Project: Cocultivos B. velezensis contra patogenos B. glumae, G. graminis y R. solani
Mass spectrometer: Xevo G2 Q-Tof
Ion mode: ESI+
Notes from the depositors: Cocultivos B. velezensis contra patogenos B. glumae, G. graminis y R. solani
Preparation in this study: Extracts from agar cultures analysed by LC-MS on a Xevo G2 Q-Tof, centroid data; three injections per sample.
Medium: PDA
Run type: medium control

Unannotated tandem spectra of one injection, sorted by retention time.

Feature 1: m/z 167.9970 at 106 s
65.0414/21
77.0435/24
80.0547/15
84.9618/11
89.9459/5
90.0367/54
91.0527/5
92.0508/5
96.9608/18
108.0096/9
109.0130/23
115.0579/10
122.0652/6
123.0151/5
123.0685/6
124.0219/10
125.0250/6
128.0687/6
132.9994/6
134.0620/81
135.0186/100
135.0588/17
136.0236/60
139.0573/14
152.0681/14
164.8376/10
166.0651/12
167.9963/9

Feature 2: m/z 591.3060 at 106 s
138.0584/3
155.0879/5
166.0520/3
171.0527/2
206.1208/6
219.1746/7
250.2365/4
251.1449/4
252.1242/13
267.1015/7
306.1496/3
319.2083/5
334.1738/3
360.1914/3
365.2079/40
366.1908/3
366.2010/6
366.2198/4
380.1818/8
398.2703/3
416.2518/6
444.2543/3
462.2626/100
463.2708/22
478.3157/3
545.3046/14
546.3061/4
591.3054/56

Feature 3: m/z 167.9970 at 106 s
66.0477/9
72.9370/6
77.0424/32
80.0537/17
81.9920/7
90.0344/17
94.0617/9
96.9645/15
97.9683/5
99.0037/9
102.0501/5
109.0015/9
109.0140/50
123.0728/7
124.0231/23
124.0820/9
126.0146/5
127.0538/14
128.0659/9
134.0111/5
134.0623/51
135.0165/100
135.0684/8
136.0231/37
137.0127/9
138.0072/6
138.0265/6
151.0441/5

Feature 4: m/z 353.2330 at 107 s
115.0557/7
119.0760/10
122.0929/10
126.0952/11
137.0328/7
137.1137/8
143.0898/19
144.0845/12
146.9898/7
149.1157/7
157.0333/13
168.0838/15
175.9106/9
182.1024/10
196.1285/9
204.1756/13
210.0917/16
211.1473/12
217.1731/18
220.0941/15
240.0821/9
240.1762/20
241.9655/11
257.1213/12
273.9003/11
280.0415/12
326.1325/9
353.2323/100

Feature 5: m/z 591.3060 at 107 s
107.0527/6
206.1200/6
207.1200/6
233.1336/7
234.1231/5
252.1319/9
253.1594/6
260.0888/7
263.1403/5
270.1592/6
321.1754/11
330.1487/6
334.1677/7
351.2231/11
365.2024/32
366.2209/15
391.2141/7
428.1483/6
434.2947/9
462.2643/100
463.2548/10
476.2716/6
479.2626/8
501.3229/7
546.2950/7
573.2828/28
576.3163/6
591.3051/81

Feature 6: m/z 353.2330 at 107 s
55.0617/9
77.0419/11
79.0472/11
79.0574/18
91.0572/16
96.0644/8
105.0736/22
107.0914/9
117.0677/16
126.1284/17
131.0883/13
132.0717/10
134.1032/11
136.0065/12
146.0608/13
176.1533/9
183.1555/9
185.0783/27
196.1345/11
204.1840/11
209.1153/14
209.8733/13
210.9283/9
211.0703/25
227.8853/12
255.8887/19
269.1385/9
353.2310/100

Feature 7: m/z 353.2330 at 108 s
116.0484/8
122.0865/8
126.0821/5
127.0582/6
132.0845/6
135.0613/8
141.0739/11
145.9299/6
148.0370/6
156.0967/7
161.1158/6
164.1046/7
182.1077/9
187.0431/6
197.1276/7
201.0798/7
208.0778/9
209.8781/6
210.8760/11
222.1360/8
227.1369/8
240.1783/12
252.1382/29
266.1350/6
266.1553/9
278.8873/9
293.1332/6
353.2313/100

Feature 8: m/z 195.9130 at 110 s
70.0669/4
71.9301/4
72.9398/31
77.0371/4
79.0573/9
80.0684/4
86.1015/5
91.0570/4
92.0519/4
115.0447/4
115.0566/4
117.0588/4
117.9374/6
120.9651/8
127.0540/35
128.0568/6
137.1047/7
138.9541/100
139.0696/4
139.9498/8
139.9595/4
140.0563/7
141.0730/5
150.0454/4
152.0619/4
156.9568/4
156.9664/13
167.0775/12

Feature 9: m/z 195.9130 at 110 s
65.0433/9
72.9410/27
77.0428/28
81.0691/15
91.0569/16
95.0512/7
103.0586/7
106.0704/8
106.9687/21
107.0518/7
120.9314/28
120.9455/25
125.0738/8
126.9699/7
128.0641/8
132.0948/8
136.1035/7
137.1036/8
138.9520/100
139.0581/8
140.0490/18
144.0742/17
144.0965/10
156.9689/22
162.0962/9
167.0606/7
169.0895/8
170.1018/7

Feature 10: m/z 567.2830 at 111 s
86.0987/17
136.0651/16
138.0509/8
138.0609/11
178.0913/19
187.1082/7
188.0656/17
224.0965/24
237.1265/17
264.1298/7
277.1614/15
306.1458/9
323.1630/85
324.1631/19
344.1481/12
368.2278/10
369.1473/10
384.1912/15
403.2817/7
415.0859/14
420.2156/100
421.1448/7
421.2147/32
421.2342/13
446.2306/8
468.2114/19
479.2491/12
485.7677/10

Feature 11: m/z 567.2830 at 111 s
86.1001/6
136.0612/7
138.0610/8
152.0647/6
224.0815/6
224.0999/6
233.1286/10
245.1228/6
268.1808/6
276.0800/16
277.1548/12
278.1020/6
289.0565/5
296.0481/5
305.1405/5
323.1654/85
323.2923/7
324.1719/19
380.2620/8
396.0308/11
419.2341/6
420.2183/100
421.2104/20
450.5066/5
455.2079/5
467.7478/11
485.7624/8
567.2830/23

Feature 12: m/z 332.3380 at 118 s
78.0450/3
79.0546/3
91.0576/100
92.0574/18
103.0563/6
116.0594/5
119.0377/3
121.0650/2
122.0835/2
133.0678/3
143.0792/2
145.0991/3
147.0786/5
152.0716/3
156.0812/3
158.0980/3
162.0360/8
163.0403/2
166.0867/3
176.9887/5
209.0496/2
227.8901/2
240.2738/30
241.2779/6
252.0674/5
258.8822/4
258.9041/6
305.1027/3

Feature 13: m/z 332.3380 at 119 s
65.0448/1
91.0566/100
92.0553/3
92.0662/2
103.0572/5
109.0521/1
110.0647/2
117.0727/2
120.0827/1
121.0596/1
129.0736/2
131.0854/1
133.9104/1
146.0635/2
148.0387/2
155.0524/1
161.0629/1
196.1191/1
240.2722/14
241.2775/3
242.2788/3
248.2619/1
249.0900/1
258.8960/13
269.1927/1
278.8874/2
293.1004/2
332.3357/4

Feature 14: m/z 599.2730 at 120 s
101.0589/7
111.0467/29
129.0594/13
153.1030/8
169.0476/29
187.0995/22
191.0636/29
195.1107/12
209.0812/12
210.0839/8
226.1078/15
227.0933/38
227.1293/12
229.0912/25
245.1416/18
258.1525/12
267.1190/14
346.1906/9
355.1389/40
357.1458/14
378.1522/11
395.1654/17
395.1849/8
413.1819/100
453.2135/14
454.2074/8
455.2106/9
599.2706/69

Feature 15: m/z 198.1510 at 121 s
72.9890/6
76.9417/6
78.0468/10
78.9857/22
79.9868/6
111.0547/7
114.0616/6
116.9308/8
117.0722/7
118.0212/8
120.9593/20
129.0750/14
138.9562/100
138.9992/6
139.9477/15
140.9515/6
141.0695/6
152.0521/7
152.0632/9
166.0855/18
185.0862/22

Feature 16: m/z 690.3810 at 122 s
138.0527/5
206.1377/2
251.1310/2
252.1214/3
261.1255/2
267.0888/4
267.1035/8
284.0921/3
319.2006/2
334.1676/5
347.2024/2
365.2054/13
366.1731/2
380.1842/4
441.1828/2
444.2483/2
462.2618/40
462.3377/2
463.2608/8
498.1892/3
545.3044/12
546.3076/2
573.2725/2
573.2966/5
591.3061/100
592.3103/21
593.3097/2
690.3774/28

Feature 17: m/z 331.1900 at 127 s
58.0660/7
86.1025/16
91.0579/100
92.0599/10
107.0506/4
110.0264/6
125.0284/6
129.0382/4
152.0662/17
156.0479/4
157.1116/7
198.1100/8
199.1158/6
227.9831/4
229.1166/5
230.0958/9
231.0816/7
232.0705/4
232.1054/8
240.2675/21
241.1609/5
243.0806/8
258.0911/10
259.0912/21
259.3158/6
287.0776/8
287.0897/30
288.0837/14

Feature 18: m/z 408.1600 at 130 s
79.0571/4
119.9708/3
155.0611/3
165.0757/3
180.0793/8
182.0824/5
183.1172/6
202.1101/5
202.2056/5
204.0844/7
205.0712/12
205.0789/4
206.0887/23
207.0936/7
208.0916/5
217.0798/5
233.0837/4
234.1323/3
235.0965/4
254.1951/3
263.0871/100
264.0904/19
264.2192/4
268.0849/5
272.0786/5
278.1005/3
296.1338/6
306.0032/4

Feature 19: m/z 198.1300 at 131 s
65.0438/12
71.9321/4
72.9927/10
78.9839/4
79.0545/4
86.1033/4
89.9413/4
91.0574/100
92.0617/21
117.9351/4
117.9571/7
120.9415/25
120.9577/9
124.0521/5
127.0588/4
129.0776/8
131.0883/5
138.9545/74
140.9734/5
142.0784/4
153.0507/7
156.9639/4
171.0643/5
184.1068/4

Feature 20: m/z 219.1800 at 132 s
91.0565/42
103.0586/27
105.0734/87
107.0873/21
115.0598/17
117.0730/31
119.0896/57
121.1041/48
128.0613/18
129.0721/27
130.0806/22
131.0891/40
133.0686/23
133.1034/84
135.1072/21
141.0767/18
143.0902/18
145.0669/16
145.1010/32
147.0803/18
147.1218/33
161.1004/29
161.1367/21
170.1151/28
173.0984/30
189.1327/20
203.1474/100
219.1768/37

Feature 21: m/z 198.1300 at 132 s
68.9804/5
71.9408/5
78.9854/17
79.0566/18
91.0571/93
92.0643/5
94.9703/6
107.0655/6
116.9775/6
117.9399/6
120.9452/5
120.9625/5
122.9401/6
122.9598/6
123.0837/5
125.0708/6
125.1076/7
128.0594/5
129.0731/5
136.0396/6
138.9555/100
139.9548/9
141.0754/9
154.0770/7
155.0842/8
156.9636/10
167.0768/7
184.1129/10

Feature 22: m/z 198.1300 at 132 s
68.0459/15
69.9415/6
72.9379/6
72.9884/19
78.9894/18
81.0718/6
91.0571/92
92.0565/6
96.9653/10
115.0527/8
120.9418/6
120.9520/16
121.9514/10
138.9551/100
139.9518/6
140.9526/5
141.0703/12
141.0803/5
142.0745/6
143.0891/6
144.0857/9
152.0559/5
154.0699/11
156.0898/18
156.9697/14
157.0716/12
160.9222/20
171.0743/9

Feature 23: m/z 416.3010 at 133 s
91.0577/3
105.0723/1
119.0892/2
121.1040/2
133.1040/1
161.1358/2
203.1463/37
204.1509/4
219.1777/100
220.1816/14

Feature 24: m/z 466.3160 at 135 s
88.0824/16
103.0577/9
115.0350/8
120.0838/12
123.0468/12
165.0739/8
170.0755/8
176.1037/8
196.1351/12
197.0892/8
202.0722/8
214.1404/10
220.1249/7
231.1158/9
236.1647/8
242.0995/12
243.0723/7
308.1934/12
317.2051/10
335.2330/13
347.8174/23
347.8456/8
348.8309/26
349.8081/9
352.2552/11
353.2342/100
365.8362/20
404.1350/7

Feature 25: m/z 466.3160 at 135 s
104.0586/17
120.9786/7
180.1765/12
183.1513/9
190.1207/45
194.0653/10
220.1719/10
241.1364/7
250.8815/13
253.1266/13
282.1743/12
323.1928/9
334.2364/8
334.2595/10
335.2270/16
336.2105/15
347.1774/12
347.8145/100
351.1515/9
353.2175/14
353.2360/62
361.2932/8
366.2363/20
396.9550/7
426.2050/9
430.2975/12
448.3030/13
466.3113/19

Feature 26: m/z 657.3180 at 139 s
83.0477/9
101.0651/4
111.0383/7
111.0415/7
111.0508/15
129.0591/8
169.0531/5
169.0887/11
188.1097/4
191.1244/4
208.1654/5
209.0788/14
227.0921/58
228.0897/5
245.1408/4
266.1292/3
267.1208/53
268.1328/6
343.0841/4
413.1821/100
414.1874/42
453.2131/67
454.2354/8
455.2151/16
457.0832/4
520.2284/4
545.7373/6
657.3196/51

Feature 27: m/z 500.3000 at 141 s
115.0586/11
120.0805/11
144.0821/12
152.1129/25
153.0790/39
173.0608/30
184.0823/9
188.0678/30
191.0981/9
195.1029/13
203.0892/11
208.0851/9
234.1162/9
242.2519/10
254.1274/27
257.1953/17
258.1564/11
264.0717/10
282.0708/12
334.2301/11
342.1791/12
343.1739/20
352.2448/16
353.2337/100
413.2105/11
416.3685/11
482.2863/12
500.2986/71

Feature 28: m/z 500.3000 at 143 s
117.0801/9
140.1110/8
154.0675/7
156.0820/14
181.0681/9
189.0789/8
225.1178/11
229.0993/8
240.8380/16
244.1393/7
255.1590/12
266.1277/9
303.0163/15
316.2306/8
322.2454/8
334.2382/12
335.2166/8
335.2328/10
336.2218/13
342.1707/58
348.2461/8
353.2315/98
355.2426/10
390.8316/8
393.3805/7
482.2934/21
487.4066/8
500.3001/100

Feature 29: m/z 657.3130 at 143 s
111.0483/15
120.0509/6
120.0857/10
125.1043/9
130.0604/7
169.0465/6
169.0906/22
187.0955/12
187.1091/12
192.1140/6
227.0947/51
227.1398/6
245.1412/16
264.1144/8
267.1275/28
271.1735/6
354.8431/9
355.1382/9
413.1837/100
414.1700/10
414.1931/6
427.2710/7
453.2152/50
453.2515/9
454.2172/15
455.2203/8
533.2728/6
657.3091/66

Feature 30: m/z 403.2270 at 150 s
77.0408/2
86.0995/2
91.0562/15
93.0722/5
103.0563/2
105.0720/11
106.0758/2
115.0566/35
116.0630/2
117.0724/100
118.0760/7
121.0670/4
129.0699/5
131.0894/2
144.0844/2
145.0689/8
172.0784/2
173.0623/29
174.0662/4
174.1003/2
186.0966/7
187.0955/2
202.0892/2
226.1227/2
240.1413/3
244.1382/5
245.1386/2
258.1557/6
